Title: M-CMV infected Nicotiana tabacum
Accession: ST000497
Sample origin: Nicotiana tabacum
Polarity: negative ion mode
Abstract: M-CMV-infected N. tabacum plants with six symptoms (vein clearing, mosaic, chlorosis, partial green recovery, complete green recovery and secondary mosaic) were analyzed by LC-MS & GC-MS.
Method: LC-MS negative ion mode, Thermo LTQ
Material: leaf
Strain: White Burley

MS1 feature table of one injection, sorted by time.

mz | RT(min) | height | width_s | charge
442.4 | 2.47 | 7.0e2 | 4 | -
257.2 | 2.47 | 6.8e2 | 6 | -
404.2 | 2.47 | 5.7e2 | 9 | -
280.6 | 2.47 | 4.8e2 | 6 | -
397.3 | 2.48 | 1.7e3 | 3 | -
398.3 | 2.48 | 8.5e2 | 2 | -
706.2 | 2.48 | 6.4e2 | 3 | -
432.4 | 2.48 | 5.9e2 | 7 | -
361.2 | 2.48 | 5.8e2 | 8 | -
349.2 | 2.49 | 3.1e3 | 3 | 1
358.3 | 2.49 | 1.1e3 | 3 | -
484.9 | 2.49 | 6.5e2 | 3 | -
393.2 | 2.49 | 5.7e2 | 6 | -
417.3 | 2.50 | 2.5e3 | 3 | 1
373.1 | 2.50 | 8.8e2 | 3 | -
275.1 | 2.50 | 7.9e2 | 2 | -
435.0 | 2.50 | 5.4e2 | 3 | -
326.2 | 2.50 | 4.8e2 | 3 | -
379.2 | 2.51 | 6.4e2 | 4 | -
319.5 | 2.51 | 5.1e2 | 11 | -
206.3 | 2.52 | 1.4e3 | 3 | -
521.1 | 2.52 | 3.6e3 | 2 | 1
343.3 | 2.52 | 6.1e2 | 4 | -
423.3 | 2.52 | 5.8e2 | 5 | -
590.3 | 2.52 | 4.9e2 | 4 | -
613.8 | 2.52 | 4.8e2 | 4 | -
353.9 | 2.53 | 1.8e3 | 2 | -
416.2 | 2.53 | 1.5e3 | 4 | -
706.7 | 2.53 | 1.5e3 | 3 | -
389.1 | 2.53 | 1.2e3 | 5 | -
391.1 | 2.53 | 1.2e3 | 2 | 1
236.1 | 2.53 | 9.1e2 | 5 | -
316.2 | 2.54 | 7.7e2 | 3 | -
682.3 | 2.54 | 4.8e2 | 5 | -
567.2 | 2.55 | 1.8e3 | 3 | 1
344.3 | 2.55 | 1.7e3 | 2 | 1
439.2 | 2.55 | 1.3e3 | 2 | 1
197.1 | 2.55 | 8.1e2 | 44 | -
504.3 | 2.55 | 6.2e2 | 5 | -
280.3 | 2.55 | 5.8e2 | 3 | -
451.0 | 2.56 | 2.7e3 | 2 | 1
432.3 | 2.56 | 5.9e2 | 3 | -
278.5 | 2.56 | 5.0e2 | 7 | -
453.6 | 2.56 | 4.9e2 | 9 | -
714.4 | 2.57 | 1.6e3 | 3 | 1
361.1 | 2.57 | 1.2e3 | 2 | 1
430.2 | 2.57 | 6.5e2 | 4 | -
224.2 | 2.57 | 5.9e2 | 13 | -
326.5 | 2.57 | 5.4e2 | 3 | -
444.4 | 2.57 | 5.2e2 | 2 | -
125.1 | 2.58 | 3.6e3 | 3 | -
365.2 | 2.58 | 9.4e2 | 3 | -
315.0 | 2.58 | 8.7e2 | 29 | -
348.0 | 2.58 | 5.8e2 | 2 | -
200.1 | 2.58 | 1.2e3 | 4 | -
247.2 | 2.58 | 9.3e2 | 3 | -
259.0 | 2.58 | 7.0e2 | 6 | 1
274.3 | 2.58 | 5.1e2 | 5 | -
219.1 | 2.59 | 1.7e3 | 7 | -
111.0 | 2.59 | 1.2e3 | 5 | -
427.2 | 2.59 | 6.4e2 | 5 | -
291.1 | 2.59 | 5.1e2 | 5 | -
405.2 | 2.60 | 1.7e3 | 3 | 1
403.2 | 2.60 | 1.6e3 | 2 | -
272.3 | 2.60 | 1.0e3 | 3 | -
218.2 | 2.60 | 5.1e2 | 3 | -
404.2 | 2.61 | 7.4e2 | 4 | -
569.1 | 2.61 | 5.9e2 | 6 | -
214.1 | 2.62 | 2.9e3 | 2 | -
215.1 | 2.62 | 1.9e3 | 3 | 1
772.1 | 2.62 | 7.6e2 | 3 | -
600.5 | 2.62 | 6.6e2 | 3 | -
414.2 | 2.62 | 5.5e2 | 2 | -
275.1 | 2.62 | 5.0e2 | 12 | -
567.2 | 2.63 | 1.6e3 | 2 | 1
458.3 | 2.63 | 7.1e2 | 2 | 1
449.2 | 2.63 | 6.0e2 | 7 | -
445.0 | 2.63 | 5.0e2 | 4 | -
110.1 | 2.63 | 4.9e2 | 37 | -
566.4 | 2.63 | 4.8e2 | 5 | -
263.1 | 2.63 | 3.1e3 | 2 | -
265.1 | 2.63 | 1.2e3 | 3 | 1
551.2 | 2.63 | 6.9e2 | 3 | -
480.5 | 2.63 | 5.4e2 | 4 | -
393.0 | 2.63 | 4.8e2 | 4 | -
342.2 | 2.64 | 2.4e3 | 2 | 1
354.9 | 2.64 | 1.7e3 | 3 | -
523.3 | 2.64 | 8.1e2 | 4 | 1
429.1 | 2.64 | 7.3e2 | 5 | -
190.2 | 2.64 | 7.1e2 | 3 | -
269.2 | 2.65 | 1.9e3 | 3 | -
86.3 | 2.65 | 1.7e3 | 4 | -
311.0 | 2.65 | 1.7e3 | 2 | 1
463.3 | 2.65 | 1.1e3 | 2 | -
335.1 | 2.65 | 7.4e2 | 4 | -
331.2 | 2.65 | 6.9e2 | 6 | -
576.5 | 2.65 | 6.1e2 | 3 | 1
539.2 | 2.66 | 1.1e3 | 3 | 1
788.1 | 2.66 | 8.9e2 | 3 | 1
301.2 | 2.66 | 8.8e2 | 8 | -
